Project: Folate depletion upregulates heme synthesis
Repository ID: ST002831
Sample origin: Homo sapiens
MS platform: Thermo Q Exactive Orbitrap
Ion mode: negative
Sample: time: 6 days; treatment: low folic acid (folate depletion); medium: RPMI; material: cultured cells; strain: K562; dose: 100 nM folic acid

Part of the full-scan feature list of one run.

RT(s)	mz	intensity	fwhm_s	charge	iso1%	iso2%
206	161.009	1.1e7	13	1	6	3
206	135.030	7.7e6	13	1	4	-
206	71.014	4.3e6	11	1	3	-
206	135.056	2.1e6	26	-	-	-
206	99.009	1.8e6	13	1	4	-
208	259.046	3.9e7	16	1	12	2
208	179.994	2.2e6	17	-	-	-
210	212.020	1.1e7	17	1	8	2
210	153.067	5.2e6	13	1	7	-
210	123.056	3.8e6	15	1	8	-
210	133.041	1.4e6	17	1	8	-
210	108.009	1.2e6	17	-	-	-
210	219.014	1.1e6	15	-	-	-
212	121.041	3.4e6	19	1	6	-
212	154.014	9.2e5	13	-	-	-
214	222.040	1.2e6	17	1	11	-
215	217.035	3.8e6	15	1	8	-
215	316.067	1.9e6	15	1	13	3
215	250.057	1.6e6	27	1	9	-
215	288.072	1.2e6	19	-	-	-
215	168.066	9.1e5	13	1	8	-
217	111.056	4.1e6	13	1	5	-
217	94.980	3.8e6	60	-	-	-
217	151.999	2.1e6	15	1	7	-
217	184.025	1.3e6	15	-	-	-
217	175.025	8.3e5	58	-	-	-
219	160.025	2.0e6	17	1	6	-
223	184.999	1.3e6	19	-	-	-
223	281.078	8.6e5	23	1	14	-
225	185.017	1.5e6	13	-	-	-
225	393.007	7.8e5	14	1	14	2
227	185.001	1.9e6	17	-	-	-
227	381.067	1.1e6	23	1	16	8
230	185.009	2.8e8	19	1	8	1
230	152.983	8.8e6	17	1	7	-
230	124.988	6.9e6	22	1	5	-
232	185.018	1.9e6	13	-	-	-
234	288.036	1.6e6	20	-	-	-
236	144.030	3.7e6	15	1	7	-
236	145.014	1.5e6	19	-	-	-
238	127.004	1.7e7	17	1	6	1
238	220.046	3.6e6	19	1	8	-
238	327.036	2.0e6	4	1	16	-
238	112.004	9.7e5	19	-	-	-
240	273.025	1.8e6	20	1	13	-
240	143.035	7.8e5	22	1	7	31
243	75.009	6.8e6	7	-	-	-
243	200.020	8.9e5	30	1	11	-
243	100.040	7.9e5	28	-	-	-
245	103.003	5.1e6	7	-	-	-
245	156.030	3.4e6	28	1	7	-
245	215.020	1.2e6	28	1	10	-
245	199.036	9.2e5	26	1	8	-
247	251.067	8.3e5	25	-	-	-
251	75.009	5.5e7	15	1	2	-
256	178.051	2.4e6	26	1	8	-
258	245.030	2.0e6	19	-	-	-
260	103.004	2.4e7	9	1	4	1
260	89.024	2.0e6	9	-	-	-
260	72.993	1.9e6	9	-	-	-
260	247.046	1.9e6	22	-	-	-
262	75.009	5.6e7	9	-	-	-
262	130.998	5.0e6	15	1	4	-
262	385.041	8.8e5	10	1	15	-
264	319.067	2.1e6	28	-	-	-
266	72.993	1.5e7	13	1	2	-
266	215.067	4.8e6	17	1	8	-
266	422.094	2.2e6	18	1	18	4
269	218.103	1.6e7	13	1	9	-
269	133.014	6.6e6	11	1	5	-
269	126.020	3.6e6	13	1	5	-
269	275.021	3.6e6	8	1	8	3
269	158.046	3.5e6	13	1	7	-
269	145.014	2.0e6	13	1	4	-
269	74.001	2.0e6	13	-	-	-
269	308.992	1.1e6	8	-	-	-
269	274.025	8.8e5	8	1	8	33
271	147.030	4.8e6	13	1	6	-
271	243.081	3.3e6	12	1	11	5
271	221.066	2.0e6	13	1	9	-
271	289.037	1.9e6	11	1	9	-
271	142.014	1.8e6	6	-	-	-
271	390.068	1.7e6	22	1	16	-
271	115.004	1.4e6	13	-	-	-
271	198.041	1.2e6	15	1	10	-
271	87.009	1.0e6	13	-	-	-
271	99.009	8.7e5	15	-	-	-
272	300.072	4.2e6	16	-	-	-
273	335.062	3.5e6	16	1	14	-
273	71.014	1.4e6	13	-	-	-
273	117.019	1.4e6	15	-	-	-
273	190.036	1.3e6	15	-	-	-
275	275.021	3.8e6	4	-	-	-
275	129.019	1.9e6	26	-	-	-
275	186.033	1.7e6	15	-	-	-
275	186.049	1.7e6	15	-	-	-
275	308.992	1.1e6	4	-	-	-
275	221.030	8.8e5	12	-	-	-
275	274.025	8.3e5	5	-	-	-
276	395.071	3.0e6	14	1	17	3
